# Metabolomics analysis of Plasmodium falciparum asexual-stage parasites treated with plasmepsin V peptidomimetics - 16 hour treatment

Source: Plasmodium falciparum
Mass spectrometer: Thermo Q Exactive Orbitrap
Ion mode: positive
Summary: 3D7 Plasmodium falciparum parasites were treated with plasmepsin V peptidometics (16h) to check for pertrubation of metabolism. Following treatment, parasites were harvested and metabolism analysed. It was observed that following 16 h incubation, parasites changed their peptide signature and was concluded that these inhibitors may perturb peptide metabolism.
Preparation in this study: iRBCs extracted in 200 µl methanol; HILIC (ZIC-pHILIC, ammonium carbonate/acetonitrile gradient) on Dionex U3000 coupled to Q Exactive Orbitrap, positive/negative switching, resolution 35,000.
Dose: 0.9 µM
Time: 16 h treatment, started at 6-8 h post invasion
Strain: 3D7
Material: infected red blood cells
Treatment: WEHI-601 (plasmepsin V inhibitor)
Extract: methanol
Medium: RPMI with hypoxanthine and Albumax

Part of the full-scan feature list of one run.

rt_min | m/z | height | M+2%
4.64 | 453.343 | 3.9e7 | 4
4.64 | 475.325 | 1.1e7 | 4
4.64 | 470.369 | 7.6e6 | 5
4.64 | 373.232 | 3.3e6 | -
4.64 | 361.139 | 2.6e6 | -
4.64 | 172.133 | 1.6e6 | -
4.64 | 258.096 | 1.6e6 | -
4.64 | 300.202 | 1.6e6 | -
4.64 | 393.165 | 1.3e6 | -
4.64 | 835.665 | 1.2e6 | -
4.64 | 257.099 | 1.2e6 | -
4.64 | 252.144 | 1.1e6 | -
4.64 | 217.107 | 1.1e6 | -
4.64 | 725.556 | 1.1e6 | -
4.64 | 235.117 | 9.6e5 | -
4.64 | 239.149 | 8.3e5 | -
4.64 | 256.175 | 8.0e5 | -
4.64 | 244.118 | 7.3e5 | -
4.64 | 232.118 | 5.5e5 | -
4.64 | 837.681 | 5.4e5 | -
4.64 | 395.214 | 5.2e5 | -
4.64 | 261.131 | 5.1e5 | -
4.64 | 362.241 | 5.1e5 | -
4.64 | 274.092 | 4.5e5 | -
4.65 | 462.348 | 1.1e6 | -
4.65 | 234.077 | 1.1e6 | -
4.65 | 198.076 | 7.2e5 | -
4.67 | 227.175 | 1.6e7 | 1
4.69 | 212.095 | 4.8e6 | -
4.69 | 195.122 | 7.3e5 | -
4.69 | 249.157 | 6.9e5 | -
4.70 | 349.766 | 6.0e5 | -
4.70 | 402.882 | 4.4e5 | -
4.72 | 526.883 | 7.5e5 | -
4.75 | 349.264 | 1.7e6 | -
4.75 | 380.874 | 5.8e5 | -
4.76 | 358.918 | 4.6e5 | -
4.82 | 252.928 | 5.0e5 | -
4.87 | 296.918 | 1.1e6 | -
4.87 | 340.881 | 1.0e6 | -
4.89 | 318.899 | 1.0e6 | -
4.89 | 464.882 | 4.3e5 | -
4.93 | 234.917 | 2.5e6 | -
4.93 | 380.900 | 6.9e5 | -
4.95 | 128.953 | 7.9e6 | -
4.95 | 168.946 | 2.9e6 | -
4.98 | 369.351 | 4.7e5 | -
5.01 | 274.910 | 1.5e6 | -
5.28 | 174.149 | 1.5e6 | -
5.99 | 174.149 | 2.3e6 | -
7.51 | 149.023 | 7.8e5 | 25
7.51 | 400.341 | 5.6e5 | -
7.54 | 524.371 | 8.9e5 | -
7.57 | 475.325 | 5.9e7 | 5
7.57 | 496.340 | 9.5e5 | -
7.57 | 497.307 | 9.0e5 | -
7.57 | 785.473 | 6.6e5 | -
7.57 | 435.331 | 4.7e5 | -
7.57 | 453.600 | 4.5e5 | -
7.59 | 453.343 | 2.6e8 | 5
7.59 | 679.509 | 1.2e8 | 9
7.59 | 701.492 | 7.1e7 | 9
7.59 | 227.175 | 6.9e7 | 1
7.59 | 470.369 | 6.0e7 | 5
7.59 | 696.536 | 2.0e7 | 12
7.59 | 249.157 | 6.0e6 | -
7.59 | 355.062 | 1.1e6 | -
7.59 | 113.334 | 1.0e6 | -
7.59 | 723.472 | 8.7e5 | -
7.59 | 151.096 | 7.7e5 | -
7.59 | 100.112 | 4.6e5 | -
7.61 | 174.149 | 4.4e7 | -
7.61 | 453.844 | 3.2e6 | -
7.61 | 257.099 | 1.9e6 | -
7.61 | 464.334 | 1.8e6 | -
7.61 | 247.166 | 1.7e6 | -
7.61 | 252.144 | 8.4e5 | -
7.61 | 530.280 | 7.8e5 | -
7.61 | 332.330 | 7.0e5 | -
7.61 | 209.164 | 4.8e5 | -
7.61 | 546.352 | 4.8e5 | -
7.61 | 146.060 | 4.7e5 | -
7.62 | 340.259 | 8.4e7 | -
7.62 | 351.250 | 1.5e7 | -
7.62 | 123.055 | 3.1e6 | -
7.62 | 298.096 | 1.8e6 | -
7.62 | 362.240 | 1.1e6 | -
7.62 | 217.107 | 1.0e6 | -
7.62 | 331.253 | 9.3e5 | -
7.62 | 235.117 | 7.9e5 | -
7.62 | 198.076 | 6.8e5 | -
7.62 | 175.086 | 6.4e5 | -
7.62 | 206.042 | 5.7e5 | -
7.62 | 226.180 | 5.7e5 | -
7.62 | 412.794 | 4.6e5 | -
7.64 | 813.682 | 8.7e5 | -
7.64 | 276.727 | 8.6e5 | -
7.64 | 760.582 | 4.7e5 | -
7.64 | 615.178 | 4.6e5 | -
7.86 | 170.081 | 8.5e6 | 1
